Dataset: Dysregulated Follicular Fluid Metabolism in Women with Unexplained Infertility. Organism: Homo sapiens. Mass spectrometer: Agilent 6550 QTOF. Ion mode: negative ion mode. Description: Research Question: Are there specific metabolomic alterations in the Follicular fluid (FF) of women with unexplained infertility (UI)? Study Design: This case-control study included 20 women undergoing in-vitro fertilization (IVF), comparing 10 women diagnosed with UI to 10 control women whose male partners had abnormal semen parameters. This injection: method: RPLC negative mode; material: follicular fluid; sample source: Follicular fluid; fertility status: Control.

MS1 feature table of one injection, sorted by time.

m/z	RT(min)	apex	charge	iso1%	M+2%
348.8777	20.36	4.1e2	-	-	-
138.9165	20.38	8.2e2	-	-	-
110.9052	20.38	6.7e2	-	-	-
204.9544	20.38	4.6e2	-	-	-
252.8936	20.39	5.1e2	-	-	-
176.9135	20.41	5.8e2	-	-	-
260.7802	20.41	5.7e2	-	-	-
185.8698	20.41	5.0e2	-	-	-
162.9951	20.41	4.9e2	-	-	-
210.9452	20.41	4.6e2	-	-	-
205.8333	20.43	1.4e3	-	-	-
103.9159	20.43	4.9e2	-	-	-
135.8906	20.43	4.0e2	-	-	-
168.9856	20.43	3.2e2	-	-	-
158.9480	20.46	7.3e2	-	-	-
152.9750	20.46	5.9e2	-	-	-
216.9860	20.46	4.3e2	-	-	-
280.9748	20.46	3.5e2	-	-	-
210.8911	20.48	7.9e2	-	-	-
264.7756	20.48	6.0e2	-	-	-
229.8689	20.48	4.3e2	-	-	-
332.9079	20.48	3.6e2	-	-	-
214.9222	20.48	3.6e2	-	-	-
162.9081	20.49	3.8e2	-	-	-
124.8856	20.49	3.3e2	-	-	-
268.9084	20.51	5.9e2	-	-	-
204.8208	20.51	5.5e2	-	-	-
110.9011	20.51	4.8e2	-	-	-
132.8813	20.53	1.6e3	-	-	-
270.7931	20.53	7.3e2	-	-	-
258.8128	20.53	4.9e2	-	-	-
296.9035	20.53	4.6e2	-	-	-
222.9175	20.53	4.2e2	-	-	-
281.2415	20.53	3.1e2	-	-	-
170.9399	20.54	9.6e2	-	-	-
200.9111	20.54	5.1e2	-	-	-
415.6395	20.54	4.2e2	-	-	-
346.8843	20.56	8.7e2	-	-	-
177.8376	20.56	6.1e2	-	-	-
204.9845	20.56	5.5e2	-	-	-
224.9924	20.56	3.0e2	-	-	-
163.8360	20.58	1.3e3	-	-	-
116.9924	20.58	6.7e2	-	-	-
152.8796	20.58	5.1e2	-	-	-
196.9794	20.58	4.1e2	-	-	-
317.8235	20.58	3.9e2	-	-	-
258.7593	20.58	3.8e2	-	-	-
181.8912	20.58	3.1e2	-	-	-
143.8644	20.59	6.8e2	-	-	-
180.9847	20.59	5.8e2	-	-	-
256.7613	20.59	4.3e2	-	-	-
331.9129	20.59	3.8e2	-	-	-
121.0255	20.59	2.9e2	-	-	-
315.8264	20.61	6.4e2	-	-	-
250.8979	20.61	4.5e2	-	-	-
174.8337	20.63	1.7e3	-	-	-
117.9241	20.63	1.0e3	-	-	-
154.9440	20.63	9.5e2	-	-	-
230.9470	20.63	9.2e2	-	-	-
280.9336	20.63	5.7e2	-	-	-
254.9818	20.63	2.9e2	-	-	-
268.7937	20.66	8.1e2	-	-	-
176.8324	20.66	6.0e2	-	-	-
406.8876	20.66	4.0e2	-	-	-
246.9961	20.66	3.3e2	-	-	-
141.8653	20.68	7.2e2	-	-	-
220.8432	20.68	6.7e2	-	-	-
186.8688	20.68	5.9e2	-	-	-
232.9225	20.68	5.4e2	-	-	-
223.8339	20.70	1.2e3	-	-	-
110.9048	20.70	4.4e2	-	-	-
220.9745	20.71	5.1e2	-	-	-
162.0147	20.71	4.6e2	-	-	-
208.8385	20.71	3.9e2	-	-	-
220.8390	20.73	7.9e2	-	-	-
125.8683	20.73	7.0e2	-	-	-
159.8475	20.73	5.8e2	-	-	-
170.9833	20.73	5.1e2	-	-	-
279.8509	20.73	5.0e2	-	-	-
138.9110	20.73	4.9e2	-	-	-
214.9206	20.73	4.4e2	-	-	-
172.8360	20.75	1.6e3	-	-	-
230.9518	20.75	9.3e2	-	-	-
200.9156	20.75	8.5e2	-	-	-
168.8289	20.75	7.7e2	-	-	-
152.9728	20.75	6.4e2	-	-	-
192.9856	20.75	5.0e2	-	-	-
258.9138	20.75	3.7e2	-	-	-
203.7933	20.76	1.6e3	-	-	-
202.9562	20.76	4.7e2	-	-	-
170.8284	20.76	3.9e2	-	-	-
158.9480	20.78	5.4e2	-	-	-
114.9305	20.78	5.3e2	-	-	-
228.9551	20.78	4.9e2	-	-	-
283.2569	20.80	1.0e3	-	-	-
272.9000	20.80	6.5e2	-	-	-
152.8791	20.80	5.8e2	-	-	-
124.8874	20.80	4.6e2	-	-	-
135.8962	20.80	2.9e2	-	-	-
165.8317	20.81	5.8e2	-	-	-
236.8919	20.81	4.5e2	-	-	-
153.8613	20.83	1.3e3	-	-	-
129.8885	20.83	5.7e2	-	-	-
216.9832	20.83	4.0e2	-	-	-
198.9489	20.86	8.9e2	-	-	-
192.8802	20.86	4.0e2	-	-	-
177.8399	20.88	7.5e2	-	-	-
178.9718	20.88	6.2e2	-	-	-
254.9317	20.88	5.8e2	-	-	-
176.8312	20.90	7.5e2	-	-	-
230.9815	20.90	5.4e2	-	-	-
306.9315	20.90	3.4e2	-	-	-
118.9249	20.90	2.5e2	-	-	-
132.8788	20.91	1.2e3	-	-	-
143.8820	20.91	8.2e2	-	-	-
217.8435	20.91	5.6e2	-	-	-
112.9020	20.91	4.2e2	-	-	-
258.8141	20.91	3.6e2	-	-	-
187.8680	20.91	3.2e2	-	-	-
136.8878	20.93	9.0e2	-	-	-
230.9470	20.93	7.1e2	-	-	-
181.8933	20.93	3.7e2	-	-	-
128.9949	20.93	3.3e2	-	-	-
157.8575	20.95	1.0e3	-	-	-
141.8830	20.95	9.7e2	-	-	-
170.9826	20.95	4.0e2	-	-	-
264.7734	20.96	7.4e2	-	-	-
126.9005	20.96	3.7e2	-	-	-
256.8165	20.96	3.0e2	-	-	-
220.8415	20.98	9.2e2	-	-	-
168.9448	20.98	8.1e2	-	-	-
168.8316	20.98	4.6e2	-	-	-
228.9849	20.98	4.5e2	-	-	-
124.8876	20.98	4.0e2	-	-	-
160.9110	21.00	5.9e2	-	-	-
168.9848	21.00	3.8e2	-	-	-
260.7813	21.01	6.3e2	-	-	-
146.9838	21.01	4.9e2	-	-	-
204.8209	21.01	4.8e2	-	-	-
280.9321	21.05	7.3e2	-	-	-
258.9148	21.05	4.1e2	-	-	-
348.8792	21.05	3.6e2	-	-	-
286.8741	21.05	2.8e2	-	-	-
317.8245	21.07	4.1e2	-	-	-
114.9287	21.07	3.5e2	-	-	-
331.9136	21.07	3.4e2	-	-	-
258.7575	21.07	3.3e2	-	-	-
180.9847	21.08	9.1e2	-	-	-
283.2576	21.08	8.3e2	-	-	-
127.8661	21.08	6.8e2	-	-	-
162.0149	21.08	5.6e2	-	-	-
254.7639	21.08	3.5e2	-	-	-
236.9738	21.08	3.1e2	-	-	-
180.9668	21.10	7.7e2	-	-	-
202.7976	21.10	7.2e2	-	-	-
159.8558	21.10	6.1e2	-	-	-
279.8498	21.10	5.7e2	-	-	-
162.9939	21.10	4.5e2	-	-	-
146.0210	21.10	2.9e2	-	-	-
209.8286	21.12	4.7e2	-	-	-
143.8634	21.12	4.3e2	-	-	-
229.8661	21.12	3.6e2	-	-	-
264.9847	21.12	3.4e2	-	-	-
190.8889	21.12	3.0e2	-	-	-
234.9239	21.13	1.0e3	-	-	-
254.9356	21.13	6.9e2	-	-	-
330.9081	21.15	1.2e3	-	-	-
210.9438	21.15	4.7e2	-	-	-
187.8704	21.15	4.0e2	-	-	-
258.8126	21.17	4.0e2	-	-	-
118.0259	21.18	6.2e2	-	-	-
176.9157	21.18	4.5e2	-	-	-
181.8938	21.24	4.8e2	-	-	-
260.7758	21.24	3.5e2	-	-	-
222.8386	21.29	5.4e2	-	-	-
186.8654	21.29	4.7e2	-	-	-
158.9477	21.29	4.2e2	-	-	-
260.9257	21.29	3.3e2	-	-	-
143.8613	21.31	5.2e2	-	-	-
250.8974	21.31	5.0e2	-	-	-
296.9022	21.31	4.9e2	-	-	-
112.9023	21.31	4.2e2	-	-	-
124.8874	21.31	4.0e2	-	-	-
216.9836	21.32	4.1e2	-	-	-
232.9244	21.34	7.9e2	-	-	-
178.9751	21.34	6.2e2	-	-	-
264.7731	21.34	6.2e2	-	-	-
270.8577	21.34	4.6e2	-	-	-
212.8517	21.34	3.3e2	-	-	-
356.9106	21.34	3.3e2	-	-	-
200.9148	21.36	7.4e2	-	-	-
158.9166	21.36	6.7e2	-	-	-
185.8709	21.36	5.8e2	-	-	-
256.8170	21.36	4.2e2	-	-	-
264.7758	21.37	5.7e2	-	-	-
165.8331	21.37	5.6e2	-	-	-
246.9196	21.37	5.4e2	-	-	-
330.8669	21.37	4.6e2	-	-	-
256.7629	21.37	4.5e2	-	-	-
202.8228	21.37	4.3e2	-	-	-
214.9196	21.37	3.7e2	-	-	-
170.9407	21.39	6.7e2	-	-	-
130.9210	21.39	3.7e2	-	-	-
228.8493	21.39	3.3e2	-	-	-
234.9262	21.41	1.1e3	-	-	-
202.9108	21.41	4.1e2	-	-	-
155.8606	21.44	1.2e3	-	-	-
192.9259	21.44	9.0e2	-	-	-
262.7769	21.44	8.3e2	-	-	-
411.6449	21.44	7.1e2	-	-	-
154.9879	21.44	4.7e2	-	-	-
170.8285	21.44	4.2e2	-	-	-
170.8767	21.44	3.6e2	-	-	-
222.8384	21.47	5.4e2	-	-	-
160.9130	21.49	5.9e2	-	-	-
168.9866	21.49	4.2e2	-	-	-
224.9921	21.51	3.1e2	-	-	-
148.9467	21.52	3.5e2	-	-	-
254.9343	21.54	6.0e2	-	-	-
265.8439	21.54	5.0e2	-	-	-
192.8808	21.54	4.9e2	-	-	-
220.9796	21.54	4.5e2	-	-	-
266.7987	21.54	3.8e2	-	-	-
208.9298	21.56	6.2e2	-	-	-
258.8147	21.56	5.7e2	-	-	-
155.8586	21.57	1.0e3	-	-	-
154.9566	21.57	7.2e2	-	-	-
256.8141	21.57	3.6e2	-	-	-
178.9733	21.59	5.9e2	-	-	-
198.9477	21.61	8.7e2	-	-	-
256.7613	21.61	5.7e2	-	-	-
218.9816	21.61	4.8e2	-	-	-
272.9003	21.61	4.5e2	-	-	-
216.9766	21.61	2.9e2	-	-	-
406.8938	21.64	8.2e2	-	-	-
280.9765	21.64	3.8e2	-	-	-
143.8834	21.66	1.0e3	-	-	-
124.8861	21.66	4.4e2	-	-	-
268.9822	21.66	3.5e2	-	-	-
207.8304	21.68	1.3e3	-	-	-
217.8478	21.68	5.2e2	-	-	-
187.8684	21.68	4.0e2	-	-	-
122.8900	21.69	1.2e3	-	-	-
152.8788	21.69	5.7e2	-	-	-
130.9212	21.69	4.5e2	-	-	-
192.9838	21.71	6.2e2	-	-	-
158.9465	21.71	5.1e2	-	-	-
246.9205	21.71	4.8e2	-	-	-
126.9005	21.71	4.4e2	-	-	-
114.9297	21.73	5.2e2	-	-	-
272.8975	21.73	3.5e2	-	-	-
168.9439	21.74	8.8e2	-	-	-
230.9506	21.74	8.4e2	-	-	-
228.9558	21.74	4.9e2	-	-	-
222.9180	21.74	2.7e2	-	-	-
184.8687	21.76	9.5e2	-	-	-
270.7921	21.76	5.3e2	-	-	-
279.8506	21.76	5.0e2	-	-	-
258.9165	21.76	3.0e2	-	-	-
259.8094	21.78	1.5e3	-	-	-
184.9454	21.78	1.0e3	-	-	-
158.8896	21.78	8.2e2	-	-	-
331.9149	21.78	4.4e2	-	-	-
154.9497	21.79	8.6e2	-	-	-
204.9851	21.79	6.4e2	-	-	-
160.9097	21.79	5.2e2	-	-	-
180.9842	21.81	7.2e2	-	-	-
200.9164	21.81	6.6e2	-	-	-
178.9728	21.81	5.6e2	-	-	-
103.9165	21.81	5.5e2	-	-	-
170.9827	21.81	5.0e2	-	-	-
185.8715	21.81	4.4e2	-	-	-
158.9181	21.84	5.7e2	-	-	-
413.6393	21.84	5.2e2	-	-	-
226.9895	21.84	3.3e2	-	-	-
270.8620	21.86	4.9e2	-	-	-
210.9442	21.86	4.5e2	-	-	-
187.8677	21.86	4.0e2	-	-	-
142.9881	21.86	3.3e2	-	-	-
140.9512	21.86	2.9e2	-	-	-
129.8887	21.88	7.0e2	-	-	-
192.8830	21.88	5.8e2	-	-	-
346.8773	21.88	5.4e2	-	-	-
348.8811	21.88	4.2e2	-	-	-
202.8234	21.89	4.1e2	-	-	-
134.8895	21.91	2.1e3	-	-	-
218.9245	21.91	9.3e2	-	-	-
253.8219	21.91	4.7e2	-	-	-
280.9263	21.91	3.4e2	-	-	-
198.9452	21.93	9.5e2	-	-	-
135.8914	21.93	5.4e2	-	-	-
228.9540	21.93	4.1e2	-	-	-
260.9250	21.93	3.6e2	-	-	-
230.9836	21.94	6.6e2	-	-	-
272.9004	21.94	4.9e2	-	-	-
286.8709	21.94	3.2e2	-	-	-
283.2596	21.96	8.0e2	-	-	-
216.9847	21.96	5.6e2	-	-	-
236.8929	21.96	3.9e2	-	-	-
218.9825	21.96	3.3e2	-	-	-
270.9020	21.98	9.3e2	-	-	-
220.8412	21.98	8.5e2	-	-	-
130.9888	21.98	8.1e2	-	-	-
130.9215	21.98	4.3e2	-	-	-
214.9207	21.98	4.3e2	-	-	-
263.8463	21.98	3.8e2	-	-	-
250.8977	21.98	3.7e2	-	-	-
262.7740	21.99	7.3e2	-	-	-
134.9135	21.99	4.6e2	-	-	-
170.8292	21.99	4.1e2	-	-	-
310.9091	21.99	3.3e2	-	-	-
166.9196	22.01	1.0e3	-	-	-
190.8882	22.01	3.3e2	-	-	-
246.9224	22.05	7.3e2	-	-	-
217.8441	22.05	6.4e2	-	-	-
253.8197	22.05	3.7e2	-	-	-
286.8739	22.05	3.0e2	-	-	-
156.9503	22.06	1.7e3	-	-	-
154.9460	22.06	9.7e2	-	-	-
208.8983	22.06	9.4e2	-	-	-
210.8991	22.06	6.7e2	-	-	-
162.9952	22.06	5.2e2	-	-	-
254.9813	22.06	3.8e2	-	-	-
212.8494	22.06	3.4e2	-	-	-
112.9818	22.08	7.0e2	-	-	-
260.7813	22.08	6.4e2	-	-	-
210.9450	22.08	5.9e2	-	-	-
222.8448	22.08	4.2e2	-	-	-
272.9026	22.08	4.2e2	-	-	-
200.9149	22.10	9.3e2	-	-	-
264.7757	22.10	7.7e2	-	-	-
159.8459	22.10	6.4e2	-	-	-
166.9887	22.10	3.6e2	-	-	-
162.0147	22.11	7.0e2	-	-	-
280.9322	22.11	6.1e2	-	-	-
411.6464	22.11	5.9e2	-	-	-
185.8721	22.11	5.0e2	-	-	-
202.9537	22.11	3.9e2	-	-	-
248.9178	22.11	3.0e2	-	-	-
186.8693	22.15	6.5e2	-	-	-
192.9288	22.15	6.2e2	-	-	-
196.9388	22.15	4.0e2	-	-	-
252.9406	22.17	3.2e2	-	-	-
152.8792	22.18	5.3e2	-	-	-
317.8228	22.18	5.0e2	-	-	-
222.9196	22.18	4.1e2	-	-	-
258.7617	22.18	3.7e2	-	-	-
256.7631	22.20	6.2e2	-	-	-
143.8632	22.20	5.8e2	-	-	-
154.9883	22.20	3.0e2	-	-	-
154.9534	22.24	8.4e2	-	-	-
180.9698	22.24	7.5e2	-	-	-
256.7604	22.24	6.0e2	-	-	-
181.8930	22.24	4.9e2	-	-	-
158.9479	22.24	3.9e2	-	-	-
157.8577	22.25	1.1e3	-	-	-
283.2566	22.25	9.3e2	-	-	-
170.9411	22.25	7.7e2	-	-	-
254.9311	22.25	6.9e2	-	-	-
162.9961	22.25	5.3e2	-	-	-
217.8484	22.25	4.2e2	-	-	-
248.9906	22.25	4.1e2	-	-	-
331.9143	22.25	3.7e2	-	-	-
250.8955	22.25	3.6e2	-	-	-
310.9079	22.25	3.2e2	-	-	-
280.9781	22.27	5.2e2	-	-	-
170.8285	22.27	4.9e2	-	-	-
272.8997	22.27	4.6e2	-	-	-
270.7958	22.27	3.8e2	-	-	-
212.8512	22.27	3.4e2	-	-	-
411.6415	22.27	3.1e2	-	-	-
184.9408	22.29	8.8e2	-	-	-
228.9564	22.29	4.6e2	-	-	-
176.8289	22.29	4.4e2	-	-	-
206.8192	22.29	4.1e2	-	-	-
258.9157	22.29	4.1e2	-	-	-
202.8226	22.29	3.5e2	-	-	-
103.9167	22.30	5.3e2	-	-	-
268.9067	22.30	5.2e2	-	-	-
138.9134	22.32	5.9e2	-	-	-
120.9345	22.32	5.1e2	-	-	-
230.9506	22.34	1.1e3	-	-	-
210.8920	22.34	6.7e2	-	-	-
158.9456	22.34	3.3e2	-	-	-
192.9840	22.35	6.7e2	-	-	-
265.8442	22.35	5.1e2	-	-	-
185.8701	22.35	5.0e2	-	-	-
256.9473	22.35	4.6e2	-	-	-
258.8134	22.35	4.0e2	-	-	-
260.9276	22.35	3.9e2	-	-	-
214.9226	22.35	3.8e2	-	-	-
280.9327	22.37	5.3e2	-	-	-
194.9025	22.37	4.0e2	-	-	-
178.9740	22.39	7.3e2	-	-	-
266.7919	22.39	5.8e2	-	-	-
118.0259	22.39	4.8e2	-	-	-
317.8249	22.39	2.8e2	-	-	-
306.9303	22.40	4.2e2	-	-	-
308.9917	22.40	3.5e2	-	-	-
234.9264	22.44	1.4e3	-	-	-
